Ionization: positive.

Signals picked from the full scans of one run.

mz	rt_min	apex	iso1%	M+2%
100.960	14.14	8.1e0	-	-
101.010	14.15	1.5e1	-	-
352.330	14.15	1.2e1	-	-
113.017	14.16	3.9e1	-	-
335.155	14.16	2.4e1	-	-
100.013	14.16	2.1e1	-	-
279.236	14.16	4.6e1	-	-
658.513	14.17	1.2e1	-	-
480.456	14.17	1.1e1	-	-
115.967	14.19	3.1e1	-	-
165.991	14.19	2.0e1	-	-
156.989	14.19	1.4e1	-	-
576.562	14.19	1.0e1	-	-
399.304	14.20	1.0e1	-	-
125.973	14.21	1.0e1	-	-
256.919	14.22	1.7e1	-	-
399.316	14.22	1.2e1	-	-
618.619	14.22	1.0e1	-	-
101.507	14.23	1.4e1	-	-
244.892	14.25	1.3e1	-	-
480.453	14.26	1.0e1	-	-
186.980	14.27	4.0e1	-	-
492.468	14.27	1.3e1	-	-
378.369	14.29	1.0e1	-	-
186.984	14.30	3.9e1	-	-
245.888	14.30	2.9e1	-	-
548.538	14.30	1.0e1	-	-
540.446	14.30	8.4e0	-	-
592.581	14.31	1.3e1	-	-
560.525	14.31	1.2e1	-	-
137.968	14.32	1.5e1	-	-
110.019	14.32	2.3e1	-	-
634.638	14.32	1.1e1	-	-
570.462	14.33	2.0e1	-	-
504.464	14.33	1.0e1	-	-
223.997	14.34	2.5e1	-	-
636.641	14.34	1.3e1	-	-
494.486	14.34	1.0e1	-	-
182.197	14.34	9.1e0	-	-
143.964	14.35	6.4e1	-	-
182.963	14.35	3.3e1	-	-
284.916	14.35	2.6e1	27	-
165.992	14.35	2.2e1	-	-
145.962	14.36	2.7e1	-	-
113.968	14.36	1.7e1	-	-
144.986	14.36	1.5e1	-	-
746.566	14.36	1.3e1	-	-
452.412	14.37	1.6e1	-	-
538.559	14.37	9.1e0	-	-
100.011	14.38	2.2e1	-	-
141.956	14.38	2.3e1	-	-
114.018	14.38	1.2e1	-	-
602.565	14.38	8.1e0	-	-
101.967	14.39	1.0e1	-	-
622.632	14.39	9.1e0	-	-
571.484	14.39	8.7e0	-	-
101.007	14.40	1.4e1	-	-
624.655	14.40	1.0e1	-	-
186.980	14.41	4.2e1	-	-
562.527	14.41	1.8e1	-	-
592.607	14.41	1.7e1	-	-
399.319	14.41	1.5e1	-	-
487.356	14.42	1.2e1	-	-
161.977	14.42	1.2e1	-	-
117.961	14.42	1.1e1	-	-
313.914	14.42	1.1e1	-	-
662.682	14.42	8.1e0	-	-
580.582	14.43	1.3e1	-	-
672.647	14.43	1.0e1	-	-
630.615	14.43	9.1e0	-	-
158.973	14.44	1.7e1	-	-
634.649	14.44	1.4e1	-	-
536.526	14.44	1.4e1	-	-
182.191	14.44	1.1e1	-	-
113.966	14.44	1.0e1	-	-
125.970	14.45	1.2e1	-	-
182.966	14.46	4.4e1	-	-
100.014	14.46	2.3e1	-	-
185.986	14.46	1.1e1	-	-
101.971	14.46	8.1e0	-	-
140.998	14.47	5.1e1	-	-
618.597	14.47	1.1e1	-	-
186.985	14.48	2.9e1	-	-
602.566	14.48	9.0e0	-	-
606.592	14.49	1.6e1	-	-
524.529	14.49	1.2e1	-	-
452.426	14.49	1.3e1	-	-
367.199	14.50	2.5e1	-	-
564.560	14.50	1.6e1	-	-
530.476	14.50	9.1e0	-	-
256.924	14.52	1.5e1	-	-
576.563	14.52	1.5e1	-	-
367.191	14.52	1.5e1	-	-
512.519	14.52	1.1e1	-	-
664.696	14.53	1.0e1	-	-
539.541	14.53	9.1e0	-	-
607.589	14.53	9.1e0	-	-
245.885	14.54	3.8e1	-	-
594.610	14.54	1.5e1	-	-
496.495	14.54	1.4e1	-	-
504.465	14.54	1.3e1	-	-
478.452	14.54	1.3e1	-	-
609.622	14.54	8.1e0	-	-
101.509	14.55	1.6e1	-	-
628.582	14.55	1.0e1	-	-
102.131	14.55	8.4e0	-	-
536.519	14.56	1.1e1	-	-
186.982	14.57	3.9e1	-	-
241.893	14.57	2.7e1	-	-
578.563	14.57	1.7e1	-	-
548.525	14.57	1.5e1	-	-
570.490	14.57	1.2e1	-	-
117.963	14.57	9.1e0	-	-
100.012	14.58	2.7e1	-	-
564.548	14.58	1.6e1	-	-
604.571	14.58	1.2e1	-	-
137.969	14.58	1.1e1	-	-
378.359	14.58	8.1e0	-	-
111.519	14.59	6.3e1	-	-
613.224	14.59	8.2e0	-	-
598.497	14.60	1.2e1	-	-
646.643	14.60	1.5e1	-	-
117.968	14.60	1.3e1	-	-
562.541	14.60	1.2e1	-	-
553.559	14.60	1.2e1	-	-
284.921	14.61	2.9e1	-	-
574.548	14.61	1.6e1	-	-
644.623	14.61	1.2e1	-	-
138.977	14.62	2.1e1	-	-
676.698	14.62	1.0e1	-	-
512.539	14.62	1.0e1	-	-
113.966	14.62	9.8e0	-	-
256.265	14.63	5.8e1	-	-
520.507	14.63	1.5e1	-	-
526.536	14.63	1.5e1	-	-
141.988	14.64	4.3e1	-	-
185.991	14.64	1.0e1	-	-
578.572	14.65	2.0e1	-	-
604.586	14.65	1.3e1	-	-
542.565	14.65	8.1e0	-	-
660.635	14.65	1.2e1	-	-
114.018	14.65	1.2e1	-	-
141.962	14.66	2.5e1	-	-
654.350	14.66	1.8e1	-	-
508.492	14.66	1.6e1	-	-
645.629	14.66	1.1e1	-	-
182.963	14.67	3.7e1	-	-
566.580	14.68	2.4e1	-	-
580.578	14.68	1.7e1	-	-
492.452	14.68	1.5e1	-	-
540.449	14.69	1.2e1	-	-
636.660	14.70	1.7e1	-	-
965.581	14.70	1.4e1	-	-
408.368	14.70	1.2e1	-	-
313.909	14.70	1.2e1	-	-
466.269	14.71	5.3e1	-	-
101.075	14.71	3.0e1	-	-
482.470	14.71	2.4e1	-	-
540.556	14.71	2.0e1	-	-
606.589	14.71	1.9e1	-	-
526.540	14.71	1.5e1	-	-
602.576	14.71	1.0e1	-	-
522.503	14.71	2.3e1	-	-
223.989	14.71	2.2e1	-	-
638.644	14.71	1.0e1	-	-
115.965	14.72	2.4e1	-	-
550.541	14.72	1.9e1	-	-
579.573	14.73	1.3e1	-	-
575.542	14.73	9.1e0	-	-
270.099	14.74	6.2e1	-	-
271.099	14.74	3.5e1	-	-
562.550	14.74	1.9e1	-	-
685.125	14.74	1.4e1	-	-
244.892	14.74	1.3e1	-	-
641.121	14.74	1.3e1	-	-
100.959	14.74	1.0e1	-	-
110.018	14.75	1.9e1	-	-
113.970	14.75	1.2e1	-	-
609.627	14.75	1.2e1	-	-
483.284	14.76	3.3e1	-	-
480.459	14.76	2.3e1	-	-
466.439	14.76	1.9e1	-	-
565.544	14.76	1.3e1	-	-
138.977	14.76	1.5e1	-	-
593.607	14.76	1.3e1	-	-
182.967	14.77	4.1e1	-	-
101.014	14.77	1.3e1	-	-
466.273	14.78	6.3e1	-	-
506.258	14.78	3.4e1	-	-
594.601	14.78	2.6e1	-	-
564.561	14.78	2.4e1	-	-
117.962	14.78	1.4e1	-	-
574.563	14.78	1.3e1	-	-
577.557	14.78	1.2e1	-	-
636.651	14.79	1.9e1	-	-
586.549	14.79	1.3e1	-	-
470.485	14.79	1.3e1	-	-
483.270	14.80	3.0e1	-	-
622.628	14.80	2.1e1	-	-
256.922	14.81	1.5e1	-	-
554.562	14.82	2.1e1	57	-
580.595	14.82	1.9e1	-	-
433.243	14.82	1.8e1	-	-
101.511	14.82	1.7e1	-	-
518.477	14.82	1.6e1	-	-
644.619	14.82	1.5e1	-	-
572.519	14.82	1.3e1	-	-
564.548	14.82	2.3e1	-	-
478.447	14.82	1.9e1	-	-
646.632	14.82	1.5e1	-	-
567.555	14.82	1.4e1	-	-
642.613	14.82	1.2e1	-	-
678.696	14.83	1.2e1	-	-
313.909	14.83	8.1e0	-	-
338.356	14.84	1.4e1	-	-
626.660	14.84	1.1e1	-	-
504.455	14.85	1.9e1	-	-
560.516	14.85	1.6e1	-	-
302.983	14.85	1.6e1	-	-
530.476	14.85	1.5e1	-	-
113.962	14.85	1.5e1	-	-
582.594	14.85	1.3e1	-	-
246.887	14.85	1.0e1	-	-
101.072	14.86	3.3e1	-	-
552.552	14.86	2.4e1	-	-
528.536	14.86	9.1e0	-	-
658.635	14.87	2.0e1	-	-
674.658	14.87	1.6e1	-	-
258.908	14.87	1.4e1	-	-
172.987	14.87	1.0e1	-	-
550.540	14.87	2.8e1	-	-
602.574	14.87	2.3e1	-	-
546.507	14.87	2.0e1	-	-
512.535	14.87	1.6e1	-	-
605.596	14.87	1.4e1	-	-
678.677	14.87	1.1e1	-	-
541.195	14.88	4.7e1	-	-
562.542	14.88	2.7e1	-	-
506.480	14.88	2.5e1	-	-
651.674	14.88	1.2e1	-	-
283.287	14.88	1.2e1	-	-
282.283	14.89	3.5e1	-	-
145.955	14.89	3.3e1	-	-
606.595	14.89	2.7e1	-	-
290.610	14.89	2.0e1	-	-
687.130	14.89	1.4e1	-	-
494.482	14.90	3.3e1	-	-
616.580	14.90	1.9e1	-	-
608.609	14.91	3.0e1	55	-
466.273	14.92	4.3e1	36	-
536.522	14.92	3.2e1	-	-
566.566	14.92	2.9e1	-	-
534.508	14.92	2.4e1	-	-
520.486	14.92	2.4e1	-	-
521.246	14.92	1.2e1	-	-
578.569	14.93	3.2e1	-	-
142.991	14.93	3.1e1	-	-
618.607	14.93	2.8e1	-	-
582.607	14.93	2.0e1	-	-
449.260	14.93	1.9e1	-	-
484.492	14.93	1.8e1	-	-
547.492	14.93	9.1e0	-	-
539.194	14.93	5.2e1	-	-
270.097	14.93	4.3e1	-	-
604.584	14.93	2.3e1	-	-
523.514	14.93	1.9e1	-	-
483.277	14.93	1.8e1	-	-
525.527	14.93	1.6e1	-	-
676.681	14.93	1.6e1	-	-
577.555	14.93	1.6e1	-	-
563.536	14.93	1.5e1	-	-
456.474	14.93	1.2e1	-	-
510.501	14.94	3.1e1	-	-
492.461	14.94	2.0e1	-	-
700.668	14.94	9.6e0	-	-
507.266	14.95	2.6e1	-	-
662.669	14.95	2.0e1	-	-
399.313	14.95	1.2e1	-	-
482.472	14.96	2.7e1	-	-
596.608	14.96	2.5e1	-	-
637.678	14.96	9.1e0	-	-
550.530	14.97	4.2e1	-	-
520.495	14.97	3.0e1	-	-
554.566	14.97	2.4e1	-	-
484.486	14.97	2.1e1	-	-
579.563	14.97	1.9e1	-	-
577.563	14.97	1.5e1	-	-
592.586	14.98	4.2e1	-	-
145.959	14.98	3.7e1	-	-
532.495	14.98	2.4e1	-	-
466.441	14.98	2.1e1	-	-
633.624	14.98	1.4e1	-	-
666.691	14.98	1.4e1	-	-
714.692	14.98	1.0e1	-	-
536.516	14.98	3.3e1	-	-
622.632	14.98	3.2e1	-	-
286.916	14.98	2.5e1	-	-
241.889	14.98	2.4e1	-	-
102.132	14.98	1.0e1	-	-
270.100	14.99	3.1e1	-	-
244.890	14.99	2.8e1	-	-
188.985	14.99	1.5e1	-	-
649.674	14.99	1.1e1	-	-
482.483	15.00	2.1e1	-	-
630.603	15.00	2.0e1	-	-
664.696	15.00	1.8e1	-	-
537.177	15.00	1.0e1	-	-
508.496	15.01	3.3e1	-	-
256.918	15.01	3.3e1	-	-
138.981	15.01	2.9e1	-	-
156.995	15.01	1.8e1	-	-
511.502	15.01	1.5e1	-	-
587.552	15.01	1.4e1	-	-
505.265	15.02	5.8e1	-	-
522.511	15.02	3.7e1	-	-
524.527	15.02	3.5e1	-	-
586.535	15.02	1.5e1	-	-
621.639	15.02	1.5e1	-	-
685.160	15.02	1.5e1	-	-
519.477	15.02	1.3e1	-	-
629.584	15.02	1.2e1	-	-
552.553	15.03	3.9e1	-	-
165.994	15.03	3.9e1	-	-
564.549	15.03	3.2e1	-	-
608.622	15.03	2.9e1	-	-
286.910	15.03	2.2e1	-	-
314.277	15.03	2.1e1	-	-
470.477	15.03	1.9e1	-	-
555.577	15.03	1.4e1	-	-
453.795	15.04	3.2e1	-	-
648.651	15.04	2.5e1	-	-
644.616	15.04	2.0e1	-	-
518.475	15.04	1.8e1	-	-
101.966	15.04	1.7e1	-	-
124.965	15.04	1.0e1	-	-
718.728	15.04	1.0e1	-	-
682.162	15.04	8.1e0	-	-
534.507	15.04	4.0e1	50	-
110.020	15.04	3.0e1	-	-
338.348	15.04	2.7e1	-	-
662.658	15.04	2.6e1	-	-
526.531	15.04	2.5e1	56	-
554.438	15.04	1.3e1	-	-
576.561	15.05	2.9e1	-	-
638.665	15.05	2.5e1	-	-
494.482	15.05	2.4e1	-	-
304.981	15.05	1.1e1	-	-
185.989	15.05	1.1e1	-	-
223.993	15.06	5.4e1	-	-
284.917	15.06	5.3e1	-	-
145.956	15.06	4.9e1	-	-
550.538	15.06	3.7e1	-	-
158.967	15.06	1.6e1	-	-
511.513	15.07	2.1e1	-	-
270.097	15.07	1.9e1	-	-
690.680	15.07	1.3e1	-	-
522.504	15.08	3.9e1	-	-
574.545	15.08	3.2e1	-	-
539.539	15.08	2.0e1	-	-
611.629	15.08	1.7e1	-	-
103.960	15.08	1.7e1	-	-
702.674	15.08	1.6e1	-	-
661.664	15.08	1.5e1	-	-
483.475	15.08	1.2e1	-	-
706.712	15.08	1.2e1	-	-
682.672	15.08	1.2e1	-	-
186.982	15.09	5.2e1	-	-
563.549	15.09	1.8e1	-	-
567.604	15.09	1.6e1	-	-
555.561	15.09	1.1e1	-	-
566.572	15.09	3.1e1	-	-
124.969	15.09	1.7e1	-	-
553.549	15.09	1.6e1	-	-
111.279	15.09	1.6e1	-	-
535.501	15.09	1.4e1	-	-
631.602	15.09	1.4e1	-	-
247.875	15.09	1.3e1	-	-
481.463	15.09	1.1e1	-	-
636.641	15.10	2.7e1	-	-
543.202	15.10	2.2e1	-	-
605.582	15.10	2.0e1	-	-
311.268	15.10	1.9e1	-	-
563.533	15.10	1.6e1	-	-
498.498	15.11	2.5e1	-	-
565.564	15.11	2.3e1	-	-
494.821	15.11	1.7e1	-	-
380.340	15.11	1.4e1	-	-
145.959	15.12	6.1e1	-	-
634.635	15.12	3.9e1	-	-
546.505	15.12	3.4e1	-	-
588.557	15.12	3.1e1	-	-
646.638	15.12	2.9e1	-	-
167.991	15.12	2.1e1	-	-
572.516	15.12	2.0e1	-	-
643.149	15.12	1.1e1	-	-
700.676	15.12	1.0e1	-	-
548.524	15.13	3.9e1	-	-
609.626	15.13	1.8e1	-	-
927.250	15.13	1.7e1	-	-
523.250	15.13	1.4e1	-	-
